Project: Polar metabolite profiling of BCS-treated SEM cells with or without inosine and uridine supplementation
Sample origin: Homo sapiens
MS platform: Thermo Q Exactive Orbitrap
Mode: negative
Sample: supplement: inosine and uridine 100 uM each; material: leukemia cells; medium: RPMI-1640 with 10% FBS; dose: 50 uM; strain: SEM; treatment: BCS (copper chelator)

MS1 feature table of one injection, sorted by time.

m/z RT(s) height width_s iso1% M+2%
170.997 964 2.5e4 12 - -
118.024 964 2.3e4 46 - -
169.027 964 2.1e4 15 - -
420.855 964 2.0e4 9 - -
380.863 964 2.0e4 9 - -
175.018 965 5.2e4 44 - -
207.015 965 3.5e4 10 - -
121.001 965 3.0e4 74 - -
188.021 965 3.0e4 36 - -
199.026 965 2.8e4 11 - -
197.978 965 2.5e4 7 - -
426.022 965 2.3e4 21 - -
287.953 965 2.0e4 16 - -
276.901 965 2.0e4 10 - -
240.881 965 1.9e4 12 - -
80.965 966 7.1e5 18 - -
288.950 966 7.1e4 79 - -
151.995 966 1.9e4 11 - -
533.059 968 8.3e4 18 - -
431.970 968 3.3e4 23 - -
194.988 968 2.2e4 5 - -
188.987 968 2.1e4 18 - -
94.996 968 2.0e4 11 - -
330.922 969 2.1e4 11 - -
139.011 970 2.5e4 17 - -
168.837 970 2.4e4 43 - -
327.180 970 2.3e4 9 - -
171.000 970 2.3e4 61 - -
108.005 970 2.2e4 24 - -
252.994 970 2.1e4 7 - -
532.062 971 2.0e4 12 - -
112.989 972 1.7e5 10 - -
261.966 972 1.0e5 36 - -
283.961 972 4.7e4 46 - -
170.834 972 3.8e4 80 - -
284.974 972 2.1e4 23 - -
312.894 974 3.7e4 114 - -
215.014 974 3.4e4 40 - -
219.042 974 2.9e4 26 - -
550.068 975 2.7e4 17 - -
127.053 975 2.0e4 13 - -
292.892 976 4.3e4 88 - -
96.960 977 5.8e5 19 - -
394.986 977 6.2e4 17 - -
128.009 977 2.7e4 47 - -
468.959 978 2.9e4 61 - -
108.023 978 2.3e4 24 - -
177.093 978 1.9e4 28 - -
165.032 980 2.8e4 65 - -
127.041 980 2.4e4 84 - -
334.003 980 2.3e4 9 - -
369.988 981 8.3e4 19 - -
131.073 981 2.1e4 9 - -
200.003 981 2.0e4 24 - -
194.941 982 6.0e4 129 - -
136.941 982 2.9e4 67 - -
135.046 982 2.4e4 22 - -
174.910 982 2.2e4 22 - -
129.021 983 1.1e6 28 - -
134.917 983 2.6e4 60 - -
339.057 983 2.4e4 17 - -
80.965 985 6.5e5 6 - -
407.902 985 4.1e4 95 - -
123.021 985 2.2e4 6 - -
394.944 986 4.2e4 46 - -
389.985 986 3.2e4 63 - -
197.978 986 3.1e4 35 - -
139.053 986 2.7e4 15 - -
426.973 986 2.3e4 5 - -
456.940 986 2.1e4 18 - -
175.018 987 4.3e4 23 - -
291.953 987 3.0e4 27 - -
297.917 987 2.4e4 67 - -
350.861 987 2.3e4 18 - -
484.879 987 2.2e4 10 - -
95.025 987 1.9e4 12 - -
332.897 988 2.5e4 76 - -
401.960 989 2.7e5 17 16 11
328.925 989 1.5e5 133 20 -
310.902 989 4.4e4 74 - -
395.174 989 2.3e4 28 - -
112.990 991 1.7e5 17 - -
392.863 991 3.9e4 75 - -
150.003 991 2.9e4 37 - -
196.904 991 2.8e4 33 - -
170.981 991 2.7e4 51 - -
199.098 991 2.5e4 12 - -
217.036 991 2.1e4 17 - -
297.883 991 2.0e4 20 - -
425.971 992 1.5e5 21 - -
158.977 992 7.8e4 22 - -
134.962 992 3.5e4 30 - -
184.026 992 2.3e4 17 - -
127.078 992 2.3e4 73 - -
337.898 992 2.2e4 13 - -
527.957 992 2.1e4 15 - -
80.965 993 6.7e5 10 - -
399.021 993 4.2e4 17 - -
155.011 993 2.2e4 43 - -
157.015 994 5.6e4 38 - -
175.018 994 4.3e4 28 - -
143.036 994 2.5e4 7 - -
184.992 994 2.0e4 11 - -
219.042 996 2.7e4 29 - -
216.993 996 2.4e4 30 - -
338.989 996 1.9e4 30 - -
241.029 996 1.9e4 5 - -
172.959 997 8.6e5 168 - -
394.986 997 5.0e4 6 - -
137.045 997 2.5e4 44 - -
204.031 998 2.8e4 5 - -
80.965 999 7.2e5 10 - -
406.903 999 1.4e5 103 - -
234.922 999 3.3e4 54 - -
83.025 999 2.6e4 28 - -
258.008 999 2.4e4 29 - -
357.010 999 2.2e4 10 - -
169.088 999 2.0e4 13 - -
89.024 1000 4.8e5 28 - -
176.943 1000 2.6e4 17 - -
174.963 1000 2.4e4 48 - -
210.932 1002 6.1e4 55 - -
77.970 1002 2.4e4 32 - -
163.016 1002 2.4e4 18 - -
286.912 1003 6.3e4 60 - -
442.962 1003 5.3e4 81 - -
136.864 1003 4.1e4 30 - -
273.942 1003 2.2e4 18 - -
208.935 1004 1.2e5 88 - -
250.948 1004 1.1e5 144 - -
196.980 1004 2.9e4 23 - -
436.828 1004 2.6e4 45 - -
289.029 1004 2.4e4 49 - -
193.025 1004 2.4e4 35 - -
166.045 1004 2.3e4 28 - -
380.863 1004 2.1e4 20 - -
174.014 1004 2.0e4 17 - -
314.886 1005 8.8e4 102 - -
235.954 1005 2.6e4 39 - -
154.089 1005 2.0e4 9 - -
288.909 1006 2.8e4 46 - -
112.990 1008 1.7e5 16 - -
175.018 1008 3.6e4 31 - -
313.931 1008 3.0e4 43 - -
132.869 1009 1.3e5 117 - -
169.099 1009 2.7e4 32 - -
395.000 1009 2.4e4 9 - -
137.045 1009 2.1e4 36 - -
154.063 1009 2.1e4 9 - -
269.131 1009 1.9e4 16 - -
184.026 1009 1.9e4 18 - -
80.965 1010 6.9e5 27 - -
234.933 1010 2.6e4 45 - -
189.041 1010 2.4e4 10 - -
277.145 1010 2.1e4 11 - -
89.024 1011 4.9e5 15 - -
236.912 1011 5.9e4 121 - -
417.031 1011 3.0e4 21 - -
206.031 1011 2.1e4 31 - -
134.867 1013 8.3e4 84 - -
121.001 1013 2.6e4 12 - -
411.963 1014 2.0e4 9 - -
153.008 1014 1.9e4 11 - -
101.036 1015 2.1e4 50 - -
163.016 1015 1.9e4 37 - -
242.904 1016 2.2e4 33 - -
151.995 1017 2.2e4 23 - -
341.109 1019 2.3e4 67 - -
131.073 1019 2.0e4 32 - -
456.939 1019 1.9e4 29 - -
354.878 1020 4.7e4 59 - -
414.845 1020 3.2e4 91 - -
258.008 1020 2.3e4 18 - -
194.047 1021 2.3e4 26 - -
295.885 1022 3.8e4 32 - -
175.018 1022 3.7e4 24 - -
238.892 1022 2.7e4 82 - -
223.997 1022 2.3e4 22 - -
244.987 1024 2.7e4 106 - -
197.978 1024 2.4e4 5 - -
240.881 1024 2.1e4 23 - -
182.932 1024 2.1e4 15 - -
169.027 1024 2.0e4 22 - -
178.052 1024 1.9e4 13 - -
89.024 1025 4.5e5 10 - -
112.990 1025 1.7e5 10 - -
396.970 1025 9.2e4 10 - -
127.053 1025 2.4e4 22 - -
333.019 1025 2.3e4 32 - -
213.187 1025 2.3e4 43 - -
260.929 1025 2.1e4 48 - -
157.015 1026 4.8e4 9 - -
297.883 1026 2.5e4 33 - -
94.984 1027 2.2e4 18 - -
174.014 1029 2.0e4 20 - -
167.019 1029 2.0e4 18 - -
129.021 1031 9.0e5 20 - -
89.024 1031 4.4e5 5 - -
80.965 1035 6.3e5 7 - -
127.016 1036 2.0e4 25 - -
99.009 1040 3.8e5 11 - -
100.986 1041 3.5e5 34 - -
122.969 1042 3.8e5 29 - -
414.845 1043 2.3e4 9 - -
122.969 1046 4.0e5 5 - -
112.990 1048 1.6e5 6 - -
